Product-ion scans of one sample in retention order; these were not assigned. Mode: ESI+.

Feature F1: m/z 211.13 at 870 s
mz_array: [109.007,113.069,125.066,132.999,137.010,139.038,141.057,147.190,151.068,152.049,152.976,165.066,166.069,167.040,168.986,175.029,183.136,193.035,193.911,196.033]
intensity_array: [35,48,34,75,22,44,22,66,86,21,81,72,25,77,153,116,120,999,41,55]

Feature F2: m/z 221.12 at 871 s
mz_array: [84.933,136.955,160.991,162.990,164.989,174.997,177.140,179.049,193.139,203.078,204.079]
intensity_array: [66,276,75,86,957,48,20,42,45,999,23]

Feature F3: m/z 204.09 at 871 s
mz_array: [124.123,125.971,137.908,142.039,144.025,158.034,159.987,161.125,162.076,167.950,175.958,185.973,187.062,189.100]
intensity_array: [20,539,112,168,136,54,52,35,152,333,109,999,26,37]

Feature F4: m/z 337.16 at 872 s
mz_array: [209.174,213.103,223.134,249.074,263.121,265.140,273.062,275.172,277.070,283.224,291.127,292.054,293.037,294.297,295.326,301.123,305.109,307.366,309.159,318.238,319.077,320.169]
intensity_array: [22,27,22,23,26,30,83,43,83,39,159,35,34,22,25,194,22,23,43,83,999,44]

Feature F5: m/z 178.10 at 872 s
mz_array: [54.941,66.927,81.026,82.925,84.031,85.885,96.930,99.943,106.965,124.147,124.972,136.061,142.059,149.950,159.997]
intensity_array: [36,33,57,239,23,32,820,78,140,33,999,21,446,22,41]

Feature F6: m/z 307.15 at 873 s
mz_array: [108.953,151.118,160.946,179.124,207.014,208.176,233.046,235.140,243.038,247.231,249.143,251.106,253.247,261.116,262.078,263.117,265.020,271.241,279.214,288.182,289.086,290.119]
intensity_array: [56,31,31,165,105,31,63,34,64,73,127,33,38,122,29,49,27,164,44,55,999,40]

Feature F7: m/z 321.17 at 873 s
mz_array: [161.073,175.124,201.141,219.001,223.219,229.103,233.147,239.295,243.215,245.290,257.238,259.153,261.011,265.149,275.110,277.069,278.976,285.136,289.124,293.184,303.056,304.103]
intensity_array: [31,30,29,31,32,32,46,38,62,30,110,44,100,53,192,82,32,242,40,38,999,42]

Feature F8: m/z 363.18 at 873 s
mz_array: [221.095,230.228,261.138,283.191,285.271,289.084,299.211,301.265,303.109,304.971,307.061,317.046,319.104,326.354,327.108,331.157,335.089,344.184,345.078,346.153]
intensity_array: [24,64,24,21,21,27,64,38,65,27,23,118,39,29,152,35,28,85,999,93]

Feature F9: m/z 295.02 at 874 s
mz_array: [107.038,121.053,131.099,149.015,167.033,216.941,219.033,231.041,234.017,235.127,236.991,239.113,248.052,249.077,251.178,253.226,258.116,259.033,267.116,276.173,277.006,277.964]
intensity_array: [35,35,52,64,82,37,33,51,22,79,90,28,31,186,28,60,22,171,82,203,999,31]

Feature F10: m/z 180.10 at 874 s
mz_array: [54.919,66.965,82.921,96.971,99.990,106.969,124.028,125.010,138.108,142.100,152.185,161.978,163.021]
intensity_array: [51,33,202,749,71,136,51,999,39,327,26,160,26]

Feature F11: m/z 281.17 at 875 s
mz_array: [134.990,174.915,197.211,203.186,207.138,209.105,217.032,219.194,221.054,223.014,225.079,235.157,236.114,237.145,239.078,245.142,249.052,253.174,263.062,264.012]
intensity_array: [21,28,28,39,53,24,62,28,118,58,49,210,21,63,37,182,47,64,999,46]

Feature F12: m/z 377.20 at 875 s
mz_array: [189.174,217.173,230.967,249.117,299.103,303.106,313.119,315.175,317.020,323.110,330.945,332.265,333.127,334.249,335.203,340.146,341.079,344.947,349.097,358.255,359.102,360.017]
intensity_array: [22,26,22,32,37,33,42,31,80,54,197,67,59,31,45,52,154,38,78,147,999,59]

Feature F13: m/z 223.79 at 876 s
mz_array: [111.098,125.090,135.106,147.009,148.971,161.124,163.036,164.066,164.972,166.078,167.057,176.967,178.119,179.118,181.087,187.184,188.231,191.998,195.082,195.949,205.035,206.083]
intensity_array: [45,68,58,60,77,68,166,99,151,47,75,279,95,81,124,92,48,609,105,84,999,797]

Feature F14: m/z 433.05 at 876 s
mz_array: [145.097,183.179,225.122,243.118,244.100,269.012,270.138,287.022,288.072,345.149,351.266,369.106,370.981,373.265,387.095,388.167,389.114,396.072,396.931,414.265,415.073,415.998]
intensity_array: [47,50,75,284,372,71,44,135,48,63,47,139,176,56,189,64,81,47,447,445,999,58]

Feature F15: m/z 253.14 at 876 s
mz_array: [125.050,155.039,157.050,163.023,175.068,179.107,189.135,193.106,195.161,197.164,207.147,209.025,210.998,217.220,225.086,234.185,235.034,236.009]
intensity_array: [24,22,20,78,44,31,25,52,41,29,157,33,44,117,59,48,999,30]

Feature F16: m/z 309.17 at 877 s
mz_array: [163.039,199.086,219.239,229.196,235.068,237.015,239.073,245.169,247.150,249.067,255.011,259.099,263.074,264.043,265.192,266.928,273.082,281.056,290.147,291.032,292.093]
intensity_array: [20,41,22,30,20,29,23,39,26,31,21,24,154,30,65,21,155,169,29,999,53]

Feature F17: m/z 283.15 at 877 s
mz_array: [161.043,171.189,181.111,191.047,195.125,208.884,211.038,219.040,221.075,222.942,225.036,237.027,240.088,241.171,247.149,251.007,255.027,264.064,265.105,266.175]
intensity_array: [22,21,23,23,33,36,24,44,22,68,32,188,20,56,119,59,43,32,999,35]

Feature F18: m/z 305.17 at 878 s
mz_array: [150.957,191.247,207.070,213.141,217.082,227.001,229.129,231.064,241.164,243.243,245.069,247.110,248.997,259.024,260.053,261.042,263.114,269.141,277.052,286.191,286.988,288.060]
intensity_array: [37,28,119,21,32,30,30,51,37,24,64,52,23,137,22,70,49,113,68,33,999,36]

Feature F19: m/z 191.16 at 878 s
mz_array: [100.973,108.985,114.957,116.886,120.936,131.056,132.994,145.096,145.978,147.166,148.037,148.985,149.924,159.084,160.966,163.030,164.052,167.925,173.089,174.098,175.016,176.084]
intensity_array: [218,138,196,975,56,56,58,225,25,112,38,353,327,25,49,278,26,46,999,56,158,67]

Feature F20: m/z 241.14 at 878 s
mz_array: [108.922,167.214,169.209,179.068,181.120,185.093,187.080,195.052,197.027,198.944,205.146,223.038,224.123]
intensity_array: [20,20,43,24,65,34,51,113,22,91,107,999,31]

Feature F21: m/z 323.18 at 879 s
mz_array: [176.963,195.189,235.182,241.241,247.066,249.213,259.081,263.071,265.084,277.039,278.096,287.065,290.956,293.049,305.051,306.147,307.846]
intensity_array: [22,22,188,22,30,25,50,54,34,143,44,186,26,26,999,44,21]

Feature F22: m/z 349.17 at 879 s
mz_array: [285.088,289.090,303.065,305.106,312.241,313.157,330.212,331.068,332.027]
intensity_array: [22,50,95,26,25,105,57,999,102]

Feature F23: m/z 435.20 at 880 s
mz_array: [272.937,307.298,321.135,327.220,343.330,347.259,353.171,371.211,372.183,373.149,375.184,381.340,389.147,390.128,391.228,399.069,400.120,403.185,405.221,415.953,416.998,418.112]
intensity_array: [25,88,28,27,28,30,35,58,39,27,27,45,172,79,48,259,30,39,33,54,999,102]

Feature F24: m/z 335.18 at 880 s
mz_array: [191.038,207.076,243.107,253.062,257.154,261.249,271.153,273.157,275.053,281.128,289.037,291.132,293.083,298.979,303.055,307.027,317.071,318.231]
intensity_array: [26,64,27,22,25,30,102,24,31,36,225,62,28,193,22,32,999,25]

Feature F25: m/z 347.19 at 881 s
mz_array: [174.060,219.126,223.086,241.153,247.126,269.136,283.002,285.223,287.149,301.004,302.110,303.074,305.172,311.087,312.134,315.003,319.063,328.265,329.086,330.068]
intensity_array: [28,31,28,22,22,21,71,24,51,140,23,50,36,154,27,30,48,21,999,39]

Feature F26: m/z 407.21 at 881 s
mz_array: [251.128,276.096,279.169,285.298,287.088,293.065,315.057,317.205,336.947,343.193,344.019,345.184,347.166,347.966,353.240,361.131,362.054,363.174,371.088,379.211,389.062,390.155]
intensity_array: [23,22,36,26,33,27,37,27,27,44,27,52,40,28,49,116,62,55,232,51,999,31]

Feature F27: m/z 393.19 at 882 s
mz_array: [255.276,271.128,295.281,311.179,313.206,315.150,317.108,319.196,321.135,329.216,331.133,331.933,333.160,335.733,339.287,347.129,347.890,349.246,356.711,357.265,375.036,376.314]
intensity_array: [21,20,21,24,107,67,31,39,21,92,59,30,72,21,39,186,100,35,22,137,999,49]

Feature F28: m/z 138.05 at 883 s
mz_array: [67.898,81.964,92.034,93.114,95.020,95.859,96.942,98.083,110.015,111.119,120.051,121.122,123.126]
intensity_array: [94,105,72,56,202,999,254,20,713,53,383,350,114]

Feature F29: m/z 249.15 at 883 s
mz_array: [123.066,145.086,165.149,175.150,185.061,187.191,189.049,191.153,193.036,203.120,205.226,207.137,213.222,217.051,221.056,230.984,232.039]
intensity_array: [20,27,20,21,26,43,75,28,48,212,32,56,60,29,51,999,32]

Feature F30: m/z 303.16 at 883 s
mz_array: [159.040,174.999,199.145,203.007,219.203,223.187,225.188,227.076,229.251,239.070,241.194,243.094,245.225,257.068,259.196,261.136,267.147,271.134,275.068,282.039,285.080,286.120]
intensity_array: [22,27,23,34,40,26,24,29,37,38,58,99,37,153,42,40,221,35,64,22,999,35]

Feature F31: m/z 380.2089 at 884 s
mz_array: [116.066,118.892,172.131,190.122,220.154,234.128,276.042,290.053,294.162,317.107,334.190,335.192,338.239,343.955,345.052,352.387,362.150,362.964]
intensity_array: [109,72,41,128,82,245,999,29,56,84,41,139,560,44,85,40,550,174]

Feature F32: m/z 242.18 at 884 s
mz_array: [110.099,166.940,172.094,177.899,180.968,182.110,184.070,186.010,196.067,196.965,197.980,199.983,206.179,214.107,224.083,225.121,227.074]
intensity_array: [47,20,24,32,604,35,63,61,95,34,60,72,40,31,999,192,21]

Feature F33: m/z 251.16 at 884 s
mz_array: [134.939,163.107,173.109,177.101,187.144,188.997,191.242,193.247,205.067,209.186,215.212,223.099,233.023,234.034]
intensity_array: [26,33,40,24,62,43,52,52,148,35,68,58,999,27]

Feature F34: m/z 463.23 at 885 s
mz_array: [363.085,399.269,401.297,402.844,417.049,418.224,419.154,427.046,428.099,434.887,444.148,445.109,446.019]
intensity_array: [23,44,24,31,83,29,59,177,28,53,120,999,65]

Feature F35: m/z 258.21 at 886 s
mz_array: [138.001,162.025,188.154,194.111,198.036,199.005,211.034,212.162,212.994,214.078,215.022,216.222,222.147,223.166,226.171,229.139,230.201,231.104,238.287,240.081,241.036,242.924]
intensity_array: [75,56,48,98,72,125,54,97,333,147,169,126,75,62,93,54,236,131,51,999,654,63]

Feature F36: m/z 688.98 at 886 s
mz_array: [304.220,340.185,377.039,431.079,455.314,505.099,527.671,560.566,575.363,625.444,626.344,635.253,642.468,643.309,644.283,645.227,652.410,653.144,661.153,670.152,671.147,679.810]
intensity_array: [47,55,38,44,41,42,69,55,38,120,98,71,77,53,95,188,230,205,38,725,999,38]

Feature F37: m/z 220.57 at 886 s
mz_array: [118.913,145.081,151.020,158.117,159.117,160.096,160.968,163.137,164.924,173.013,174.105,175.104,176.116,176.982,178.059,179.096,185.152,192.009,193.116,202.026,203.079,204.115]
intensity_array: [49,55,46,46,74,60,194,159,78,80,94,167,81,164,115,137,66,149,200,670,999,205]

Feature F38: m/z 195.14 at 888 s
mz_array: [118.987,121.014,123.129,135.066,137.076,149.081,153.047,159.162,167.008,177.010]
intensity_array: [21,138,27,136,146,124,51,63,35,999]

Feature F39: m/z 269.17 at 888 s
mz_array: [141.013,147.110,163.056,175.015,179.094,191.062,195.078,199.129,200.776,205.173,207.096,209.036,215.125,223.138,225.128,227.110,228.039,233.115,237.093,241.155,251.099,252.065]
intensity_array: [30,29,29,47,64,66,36,35,33,62,49,112,29,135,64,45,29,162,27,93,999,54]

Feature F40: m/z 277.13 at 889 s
mz_array: [149.022,151.033,157.027,171.021,189.126,199.122,202.960,213.139,215.231,217.098,219.229,221.093,223.120,231.263,233.052,235.092,241.050,245.065,249.228,258.304,259.126,260.127]
intensity_array: [28,26,52,32,24,30,999,32,23,80,43,43,25,73,71,90,102,26,77,29,823,67]

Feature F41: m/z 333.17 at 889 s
mz_array: [137.044,190.897,205.070,215.214,241.015,255.184,259.230,269.084,271.183,273.034,275.086,279.216,287.045,288.114,289.067,291.139,297.033,305.231,314.333,315.082,316.026]
intensity_array: [21,33,29,20,24,42,39,85,36,65,25,26,153,36,31,21,155,42,36,999,32]

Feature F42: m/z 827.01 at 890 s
mz_array: [245.252,473.577,495.264,513.258,607.258,616.410,629.214,631.381,698.156,703.222,738.378,769.809,781.344,782.482,783.210,789.570,790.356,791.037,808.152,808.849,809.424,810.508]
intensity_array: [95,99,108,155,79,136,132,107,91,107,98,111,107,96,149,107,199,244,721,372,999,129]

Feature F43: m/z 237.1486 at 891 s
mz_array: [119.115,131.075,133.059,134.981,136.966,149.085,151.108,153.108,159.038,161.098,163.065,165.084,173.175,175.136,177.120,181.072,191.037,193.080,195.009,201.152,209.223,219.045]
intensity_array: [41,35,29,56,36,82,25,31,704,72,124,47,145,29,327,259,278,25,85,85,64,999]

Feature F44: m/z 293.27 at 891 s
mz_array: [219.116,220.126,229.048,233.072,247.066,257.126,265.049,275.029,276.107]
intensity_array: [481,999,27,40,52,49,78,353,21]

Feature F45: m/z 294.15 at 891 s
mz_array: [210.971,219.151,220.116,221.086,230.148,248.113,249.097,252.258,258.138,266.096,275.091,276.142,276.988]
intensity_array: [22,238,999,182,27,38,21,22,29,55,25,312,389]

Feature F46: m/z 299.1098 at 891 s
mz_array: [178.902,189.098,197.212,201.088,211.007,216.952,224.979,226.996,237.133,238.992,241.125,243.060,253.093,254.080,255.057,257.116,263.101,267.052,271.075,280.166,281.105,282.079]
intensity_array: [41,36,51,35,419,53,187,53,49,71,61,42,276,49,77,42,242,41,826,120,999,42]

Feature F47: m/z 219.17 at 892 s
mz_array: [158.990,161.015,175.058,177.030,191.055,201.082,203.120]
intensity_array: [21,31,38,33,22,106,999]

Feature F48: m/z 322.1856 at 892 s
mz_array: [146.094,177.139,203.099,249.959,257.903,260.196,262.225,276.781,278.070,280.309,286.080,287.109,290.262,304.099,304.995]
intensity_array: [56,21,42,25,28,41,28,999,21,37,56,23,26,462,123]

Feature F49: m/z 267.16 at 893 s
mz_array: [150.926,185.229,189.060,191.070,192.971,203.060,205.136,207.161,209.065,210.948,217.137,221.063,223.002,225.047,231.023,235.075,239.057,249.009]
intensity_array: [40,32,42,25,40,56,23,69,129,67,21,109,38,42,123,22,56,999]

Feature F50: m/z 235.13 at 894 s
mz_array: [123.015,132.826,137.066,145.093,146.957,149.037,151.054,161.060,163.067,165.089,173.089,175.045,177.158,179.059,189.035,191.060,192.992,199.081,205.088,207.066,216.990,218.101]
intensity_array: [52,21,27,29,53,46,30,72,72,25,47,188,34,179,166,74,131,72,31,113,999,39]

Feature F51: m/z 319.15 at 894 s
mz_array: [191.091,207.042,217.048,219.056,237.195,241.147,245.085,255.093,257.169,259.124,261.037,273.126,275.277,277.068,283.109,291.077,301.063]
intensity_array: [28,21,26,28,26,53,52,69,23,51,34,125,35,43,162,31,999]

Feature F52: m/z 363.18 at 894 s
mz_array: [230.275,233.089,246.949,248.880,257.164,285.140,289.163,291.108,298.921,300.995,303.031,308.964,317.220,318.231,319.190,320.025,321.105,327.009,335.107,344.085,345.034,346.096]
intensity_array: [31,25,29,22,30,43,24,21,46,36,48,31,135,31,31,21,22,123,27,81,999,51]

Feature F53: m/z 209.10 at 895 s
mz_array: [137.016,148.970,158.057,163.020,164.026,167.043,173.083,181.068,191.040]
intensity_array: [22,999,181,490,21,32,25,46,635]

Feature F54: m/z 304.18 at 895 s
mz_array: [176.089,177.159,178.000,202.007,203.028,217.919,226.038,231.103,242.160,244.044,258.214,259.115,260.093,261.092,262.304,267.171,268.042,276.233,277.240,285.084,286.132,287.077]
intensity_array: [33,39,42,43,51,45,48,33,55,114,280,114,91,95,52,34,119,124,46,234,999,295]

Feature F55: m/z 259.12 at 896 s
mz_array: [152.851,154.824,173.014,177.031,197.123,199.079,213.120,214.047,216.124,216.955,223.125,227.004,230.254,231.175,240.005,240.951,242.206,243.993,259.118]
intensity_array: [21,175,97,21,35,44,126,25,49,46,67,58,30,153,41,999,53,22,94]

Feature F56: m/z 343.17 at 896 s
mz_array: [229.145,230.154,283.135,297.049,307.107,315.076,325.124,326.058]
intensity_array: [999,22,25,50,23,24,356,34]

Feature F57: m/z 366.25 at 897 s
mz_array: [159.107,189.007,207.204,209.998,218.992,238.116,246.996,267.151,278.173,302.092,302.867,304.140,306.274,311.043,320.973,322.192,323.118,330.168,331.107,347.150,348.035,349.051]
intensity_array: [102,321,213,32,36,30,156,34,33,97,727,44,40,31,999,41,44,112,88,30,853,480]

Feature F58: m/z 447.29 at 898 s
mz_array: [279.134,300.894,319.280,323.154,331.280,343.171,373.188,383.190,387.396,389.274,393.221,401.117,402.110,404.289,411.201,412.139,419.143,429.020,430.204]
intensity_array: [23,22,37,30,25,20,21,61,32,94,44,106,30,22,215,30,39,999,93]

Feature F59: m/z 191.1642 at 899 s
mz_array: [96.968,100.926,114.932,116.929,144.939,147.097,149.115,149.899,163.022,172.992]
intensity_array: [29,96,999,62,28,26,44,50,96,702]

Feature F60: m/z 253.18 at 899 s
mz_array: [108.900,124.969,143.135,163.129,165.079,175.106,179.112,189.174,191.042,193.150,195.151,197.224,207.049,210.988,216.991,224.974,235.024,236.209]
intensity_array: [24,31,41,27,21,28,38,28,34,80,36,32,141,27,122,23,999,29]

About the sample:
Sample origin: Spheciospongia vesparium
Acquired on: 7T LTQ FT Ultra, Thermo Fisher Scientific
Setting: near-shore hard bottom reef
Method: reverse phase LC, positive ESI, FT-ICR
Material: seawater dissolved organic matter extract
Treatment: exhalent seawater
Title: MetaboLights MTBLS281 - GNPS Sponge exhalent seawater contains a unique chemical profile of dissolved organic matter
